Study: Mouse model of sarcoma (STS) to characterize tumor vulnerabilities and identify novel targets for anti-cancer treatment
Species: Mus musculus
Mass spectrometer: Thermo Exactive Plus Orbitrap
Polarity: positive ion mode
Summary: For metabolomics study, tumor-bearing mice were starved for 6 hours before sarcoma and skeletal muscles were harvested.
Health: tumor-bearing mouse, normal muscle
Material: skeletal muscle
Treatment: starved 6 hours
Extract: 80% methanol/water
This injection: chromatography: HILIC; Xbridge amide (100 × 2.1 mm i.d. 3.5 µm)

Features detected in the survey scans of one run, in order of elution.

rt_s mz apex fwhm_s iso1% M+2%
560 800.952 2.0e5 7 - -
560 376.943 2.0e5 10 - -
560 476.934 1.8e5 8 - -
560 328.937 1.8e5 8 - -
560 632.953 1.7e5 7 - -
560 352.960 1.6e5 7 - -
560 488.971 1.6e5 6 - -
560 622.951 1.6e5 8 - -
560 513.942 1.5e5 6 - -
560 542.963 1.5e5 6 - -
560 525.923 1.5e5 6 - -
560 858.994 1.4e5 6 - -
560 660.965 1.4e5 8 - -
560 792.965 1.4e5 7 - -
560 529.916 1.3e5 10 - -
560 606.957 1.3e5 7 - -
560 595.944 1.1e5 6 - -
560 434.963 1.1e5 7 - -
560 611.919 1.0e5 10 - -
560 882.955 9.9e4 6 - -
560 460.925 9.1e4 9 - -
560 490.967 9.1e4 6 - -
560 384.978 8.3e4 13 - -
560 704.954 8.0e4 7 - -
560 590.994 7.7e4 9 - -
560 294.918 7.6e4 12 - -
560 770.962 6.6e4 7 - -
560 556.922 6.5e4 6 - -
560 742.967 6.5e4 8 - -
560 623.899 6.4e4 8 - -
560 263.985 6.4e4 14 - -
560 572.968 6.1e4 8 - -
560 738.917 5.9e4 7 - -
560 747.001 5.7e4 5 - -
560 169.986 5.4e4 18 - -
560 656.913 5.3e4 10 - -
560 638.923 5.0e4 5 - -
561 418.989 5.1e5 8 - -
561 726.937 5.0e5 8 16 -
561 526.989 4.1e5 6 - -
561 578.962 4.1e5 8 59 -
561 500.993 3.9e5 8 - -
561 336.986 3.9e5 8 - -
561 843.020 3.1e5 7 24 -
561 567.990 3.0e5 6 - -
561 458.946 2.8e5 9 - -
561 520.920 2.8e5 10 - -
561 556.996 2.7e5 9 - -
561 278.945 2.7e5 9 - -
561 509.948 2.7e5 7 - -
561 587.958 2.5e5 7 - -
561 866.982 2.5e5 7 - -
561 575.977 2.5e5 7 - -
561 534.976 2.4e5 7 - -
561 558.937 2.1e5 7 - -
561 582.996 1.9e5 8 - -
561 524.952 1.8e5 7 - -
561 540.949 1.8e5 9 - -
561 602.923 1.7e5 10 - -
561 442.950 1.6e5 8 - -
561 212.972 1.6e5 12 - -
561 360.947 1.6e5 9 - -
561 750.898 1.6e5 9 - -
561 310.987 1.4e5 9 - -
561 599.939 1.4e5 8 - -
561 661.973 1.3e5 6 - -
561 648.927 1.3e5 6 - -
561 664.998 1.2e5 6 - -
561 721.002 1.2e5 7 - -
561 518.966 1.2e5 8 - -
561 890.942 1.1e5 7 - -
561 616.979 1.1e5 6 - -
561 574.911 1.1e5 9 - -
561 685.934 1.0e5 7 - -
561 714.956 1.0e5 6 - -
561 500.895 1.0e5 8 - -
561 832.901 1.0e5 10 - -
561 492.909 9.8e4 12 - -
561 411.010 9.2e4 8 - -
561 615.912 8.8e4 9 - -
561 673.954 8.4e4 8 - -
561 283.015 8.4e4 6 - -
561 684.926 8.4e4 9 - -
561 547.459 8.1e4 7 - -
561 688.960 7.7e4 7 - -
561 318.937 7.0e4 9 - -
561 535.478 6.8e4 7 - -
561 646.912 6.8e4 7 - -
561 493.013 6.1e4 7 - -
561 135.003 5.8e4 13 - -
561 697.915 5.4e4 9 - -
561 518.438 5.1e4 7 - -
561 539.951 4.9e4 7 - -
561 228.947 4.8e4 10 - -
562 485.988 3.4e5 6 - -
562 90.977 2.8e5 12 - -
562 505.955 2.8e5 8 - -
562 468.947 2.5e5 8 - -
562 550.951 2.1e5 9 - -
562 591.952 1.8e5 7 - -
562 608.992 1.6e5 6 - -
562 508.991 1.3e5 9 - -
562 146.019 1.3e5 12 - -
562 603.932 1.2e5 8 - -
562 669.961 1.1e5 6 - -
562 541.897 9.4e4 9 - -
562 681.941 8.7e4 8 - -
562 368.946 7.8e4 13 - -
562 410.905 7.6e4 9 - -
562 270.978 7.2e4 10 - -
562 744.962 6.2e4 8 - -
562 526.948 5.3e4 6 - -
562 466.980 5.1e4 12 - -
562 664.901 5.0e4 9 - -
562 165.001 4.5e4 14 - -
562 400.940 3.4e4 9 - -
563 210.957 5.4e5 14 - -
563 344.985 4.5e5 14 - -
563 302.975 1.7e5 15 - -
563 521.929 1.7e5 10 - -
563 427.945 1.6e5 8 - -
563 439.926 1.2e5 9 - -
563 498.469 1.1e5 7 - -
563 226.979 7.9e4 8 - -
563 123.003 7.1e4 8 - -
563 185.991 6.8e4 19 - -
563 506.457 6.5e4 6 - -
563 164.996 6.1e4 12 - -
563 564.909 5.7e4 12 - -
563 626.884 5.3e4 12 - -
563 551.333 5.1e4 7 - -
563 294.940 4.3e4 8 - -
564 104.996 4.1e5 12 - -
564 128.959 3.1e5 15 - -
564 128.950 2.4e5 13 - -
564 356.914 2.2e5 15 - -
564 187.003 2.1e5 9 - -
564 692.856 3.8e4 7 - -
564 193.131 3.6e4 15 - -
565 252.929 4.6e4 10 - -
567 186.912 2.7e5 15 - -
567 200.041 1.6e5 15 - -
567 176.041 8.5e4 13 - -
567 400.903 7.5e4 13 - -
567 216.015 7.0e4 5 - -
567 208.939 6.5e4 11 - -
567 450.950 4.9e4 9 - -
567 144.934 4.6e4 7 - -
567 212.963 3.8e4 11 - -
567 288.993 3.6e4 12 - -
567 128.906 2.2e4 7 - -
568 247.004 2.9e5 17 - -
568 226.905 2.1e5 15 - -
568 220.971 1.9e5 18 - -
568 380.875 1.1e5 8 - -
568 318.900 9.4e4 14 - -
568 136.048 7.8e4 18 - -
568 286.944 6.6e4 17 - -
568 104.999 5.1e4 13 - -
568 384.967 4.5e4 11 - -
568 144.922 4.5e4 5 - -
568 157.084 4.4e4 15 - -
568 454.834 4.3e4 6 - -
568 249.002 3.3e4 17 - -
568 326.935 3.3e4 6 - -
568 334.875 3.2e4 10 - -
568 318.948 3.1e4 10 - -
568 210.935 3.1e4 8 - -
568 214.057 2.7e4 9 - -
568 270.965 2.5e4 6 - -
569 180.979 3.1e5 22 - -
569 178.059 1.8e5 22 - -
569 446.847 1.0e5 10 - -
569 204.994 8.9e4 13 - -
569 356.856 7.4e4 13 - -
569 266.898 6.5e4 11 - -
569 296.919 5.4e4 7 - -
569 462.878 4.7e4 6 - -
569 242.879 4.6e4 13 - -
569 244.933 4.6e4 11 - -
569 204.135 4.3e4 14 - -
569 138.920 3.7e4 9 - -
569 402.882 3.6e4 7 - -
569 462.821 3.5e4 9 - -
569 246.181 3.5e4 5 - -
569 86.909 3.4e4 9 - -
569 424.865 2.9e4 6 - -
569 128.938 2.8e4 7 - -
569 96.927 2.7e4 5 - -
569 472.001 2.4e4 5 - -
569 172.035 2.4e4 11 - -
569 249.096 2.2e4 10 - -
570 184.920 1.8e5 11 - -
570 138.968 7.9e4 17 - -
570 127.098 6.6e4 41 - -
570 154.059 5.9e4 13 - -
570 124.938 4.9e4 19 - -
570 206.056 4.6e4 13 - -
570 152.022 4.1e4 6 - -
570 217.105 3.8e4 11 - -
